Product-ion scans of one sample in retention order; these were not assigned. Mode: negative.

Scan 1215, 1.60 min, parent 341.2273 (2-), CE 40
```text
59.0126  0.82
71.0127  0.51
85.0282  0.06
87.0074  0.04
89.0232  1.00
101.0233  0.32
113.0233  0.30
119.0339  0.39
131.0340  0.06
143.0343  0.09
161.0450  0.13
179.0555  0.58
301.0000  0.07
```

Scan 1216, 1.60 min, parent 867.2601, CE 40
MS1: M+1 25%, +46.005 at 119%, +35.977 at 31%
```text
65.9377  0.24
75.8973  0.21
200.8463  0.24
271.7036  0.23
300.9686  0.90
301.0125  1.00
525.1517  0.27
582.7397  0.28
635.6613  0.24
709.1318  0.59
```

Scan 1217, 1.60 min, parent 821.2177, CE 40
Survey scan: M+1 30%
```text
102.0587  0.14
115.0034  0.27
133.0147  0.63
136.9862  0.21
300.9855  1.00
301.0254  0.21
434.3093  0.15
709.1821  0.18
```

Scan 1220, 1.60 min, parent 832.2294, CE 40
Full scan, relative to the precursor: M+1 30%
```text
125.9276  0.17
300.9876  1.00
301.0205  0.20
328.0623  0.23
372.3103  0.18
469.5143  0.21
472.7086  0.20
```

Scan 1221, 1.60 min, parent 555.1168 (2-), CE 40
```text
77.3681  0.06
78.9584  0.10
78.9702  0.06
87.0077  0.63
87.3588  0.06
127.0011  0.11
151.0012  0.07
158.9259  0.09
169.0128  0.10
179.0572  0.07
180.4125  0.05
190.8148  0.06
212.9564  0.06
213.0013  1.00
213.2861  0.46
213.3124  0.69
300.9612  0.11
301.0039  0.26
503.1669  0.13
555.1251  0.16
606.0788  0.20
```

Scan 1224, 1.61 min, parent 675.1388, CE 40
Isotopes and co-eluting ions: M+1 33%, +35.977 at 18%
```text
82.0387  0.09
88.1223  0.09
96.0458  0.10
103.9981  0.09
133.0143  0.26
230.9857  0.09
242.9830  0.11
278.9300  0.09
294.7131  0.09
300.9960  1.00
374.0789  0.10
393.0383  0.12
536.3436  0.11
```

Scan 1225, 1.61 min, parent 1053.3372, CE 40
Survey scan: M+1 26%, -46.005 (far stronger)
```text
285.7986  0.15
300.9532  0.29
301.0049  1.00
480.4109  0.16
604.6896  0.16
711.2370  0.20
```

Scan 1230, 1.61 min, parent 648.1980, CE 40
```text
96.0979  0.15
144.0311  0.71
215.2760  0.17
237.8747  0.16
300.9930  1.00
408.4160  0.18
```

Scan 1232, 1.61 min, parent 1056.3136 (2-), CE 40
```text
155.9538  0.30
252.8825  0.31
300.9694  0.94
301.0128  1.00
709.7234  0.44
1040.7150  0.34
1305.2639  0.31
1327.6360  0.34
1985.5051  0.35
```

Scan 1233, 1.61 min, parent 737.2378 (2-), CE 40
```text
113.0231  0.23
114.7541  0.20
131.6467  0.26
134.6388  0.25
171.4900  0.26
172.4347  0.21
173.9552  0.22
179.0544  0.23
180.0532  0.23
191.6002  0.24
221.5094  0.53
221.5297  0.30
238.7594  0.21
300.9827  1.00
301.0397  0.24
371.1651  0.22
430.1585  0.22
589.0600  0.25
```

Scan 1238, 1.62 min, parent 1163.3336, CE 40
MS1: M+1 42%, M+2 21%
```text
150.9421  0.14
167.8013  0.13
300.9865  1.00
582.3208  0.13
710.1791  0.23
742.6976  0.14
744.7807  0.17
907.9733  0.15
948.4617  0.17
```

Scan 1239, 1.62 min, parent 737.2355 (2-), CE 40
```text
108.2068  0.21
119.2476  0.15
161.0416  0.18
169.2577  0.19
301.0068  1.00
656.2087  0.22
710.0442  0.30
737.2408  0.55
1088.4653  0.22
1165.6689  0.19
1312.5607  0.23
```

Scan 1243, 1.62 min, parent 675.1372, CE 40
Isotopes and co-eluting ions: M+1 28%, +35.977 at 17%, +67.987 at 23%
```text
115.0033  0.11
120.1105  0.08
133.0139  0.15
214.1673  1.00
300.9847  0.30
503.1637  0.09
551.4180  0.07
```

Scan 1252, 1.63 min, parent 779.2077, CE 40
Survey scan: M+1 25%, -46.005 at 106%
```text
87.9297  0.25
153.8228  0.24
272.0222  0.29
300.9767  1.00
301.0172  0.52
339.0825  0.27
```

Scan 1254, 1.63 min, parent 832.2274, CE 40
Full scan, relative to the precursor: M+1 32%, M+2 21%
```text
179.0185  0.15
248.0470  0.14
258.0168  0.15
300.9955  1.00
328.0608  0.26
414.9508  0.18
591.2165  0.19
711.0594  0.17
```

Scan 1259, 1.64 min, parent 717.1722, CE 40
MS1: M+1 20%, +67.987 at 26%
```text
79.1122  0.24
87.0085  0.95
212.9566  0.24
213.0041  1.00
213.7737  0.42
257.3227  0.22
300.9692  0.48
301.0114  0.52
555.0133  0.27
579.7927  0.26
651.2264  0.24
```

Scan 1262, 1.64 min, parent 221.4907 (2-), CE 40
```text
53.1574  0.09
55.0179  0.21
59.0126  0.95
62.5609  0.25
71.0126  0.75
72.9924  0.13
73.0286  0.17
75.0076  0.14
83.0133  0.40
85.0285  0.53
87.0084  0.19
89.0239  0.33
90.8521  0.11
92.9952  0.30
97.0288  0.12
99.0079  0.10
101.0233  1.00
103.0032  0.14
106.8074  0.10
113.0245  0.41
129.0190  0.23
131.0346  0.23
131.1201  0.10
134.3946  0.10
161.0462  0.36
190.9996  0.17
206.0232  0.20
237.5679  0.10
301.0002  0.87
365.2696  0.10
```

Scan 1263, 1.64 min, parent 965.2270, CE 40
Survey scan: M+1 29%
```text
219.8468  0.17
300.9834  1.00
521.6078  0.21
709.9619  0.42
```

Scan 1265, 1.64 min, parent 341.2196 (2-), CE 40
```text
59.0126  0.87
71.0126  0.52
85.0282  0.07
89.0232  1.00
101.0232  0.35
113.0233  0.30
119.0339  0.41
131.0337  0.06
143.0342  0.09
149.0452  0.05
161.0445  0.14
179.0554  0.64
```

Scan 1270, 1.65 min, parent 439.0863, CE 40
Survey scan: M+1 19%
```text
78.9578  0.31
96.9598  0.87
96.9692  1.00
439.0879  0.06
```

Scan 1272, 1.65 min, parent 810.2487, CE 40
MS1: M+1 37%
```text
93.9945  0.28
96.9934  0.31
99.1260  0.33
300.9827  1.00
393.7138  0.32
452.2137  0.34
```

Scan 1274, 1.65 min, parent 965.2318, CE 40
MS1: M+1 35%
```text
235.2869  0.10
300.9569  0.20
301.0005  1.00
711.4545  0.17
```

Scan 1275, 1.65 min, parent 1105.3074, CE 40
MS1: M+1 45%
```text
300.9738  1.00
301.0174  0.42
522.9105  0.23
710.1473  0.56
```

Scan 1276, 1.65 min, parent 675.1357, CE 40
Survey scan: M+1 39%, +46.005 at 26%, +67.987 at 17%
```text
71.0129  0.19
115.0038  0.20
133.0148  0.43
158.9696  0.17
300.9988  1.00
344.9360  0.16
384.6852  0.15
487.3708  0.17
503.1690  0.19
```

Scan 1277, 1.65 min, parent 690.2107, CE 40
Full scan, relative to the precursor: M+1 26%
```text
65.9132  0.47
142.0508  0.60
197.8907  0.59
300.9752  1.00
301.0332  0.70
599.0582  0.56
```

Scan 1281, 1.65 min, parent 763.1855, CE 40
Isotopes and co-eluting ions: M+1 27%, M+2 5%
```text
69.9732  0.05
78.9578  0.34
96.9589  1.00
96.9685  0.44
102.0028  0.06
122.0492  0.06
300.9936  0.43
474.1389  0.06
515.8309  0.06
710.4625  0.15
```

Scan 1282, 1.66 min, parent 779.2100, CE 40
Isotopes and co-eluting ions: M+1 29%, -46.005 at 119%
```text
96.9914  0.14
300.9645  0.48
301.0078  1.00
324.8149  0.15
711.9414  0.44
```

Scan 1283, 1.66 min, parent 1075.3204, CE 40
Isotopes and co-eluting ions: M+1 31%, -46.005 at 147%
```text
118.9001  0.23
149.1423  0.24
149.1567  0.26
160.9787  0.24
300.9901  1.00
374.6615  0.25
712.9113  0.27
898.0895  0.26
924.7960  0.24
```

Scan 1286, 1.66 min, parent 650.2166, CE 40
```text
128.0358  0.38
146.0466  1.00
215.2577  0.36
245.7527  0.34
249.0012  0.37
300.9664  0.66
301.0117  0.80
503.1748  0.38
540.3430  0.38
587.4448  0.40
```

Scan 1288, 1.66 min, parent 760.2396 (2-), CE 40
```text
165.9622  0.30
181.4746  0.28
221.5047  0.65
221.5274  0.68
250.2119  0.30
300.9426  0.30
301.0009  1.00
1059.2660  0.35
1091.7012  0.35
1144.3392  0.28
```

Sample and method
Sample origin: Triticum aestivum
Mass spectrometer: Thermo Q Exactive HF-X Orbitrap
Preparation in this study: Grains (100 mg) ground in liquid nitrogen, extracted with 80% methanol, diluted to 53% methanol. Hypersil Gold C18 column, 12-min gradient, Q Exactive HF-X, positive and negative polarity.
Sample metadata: strain: Zhengmai 7698; extract: 80% methanol; material: grain; method: negative polarity, C18; sample source: wheat grains
Dataset: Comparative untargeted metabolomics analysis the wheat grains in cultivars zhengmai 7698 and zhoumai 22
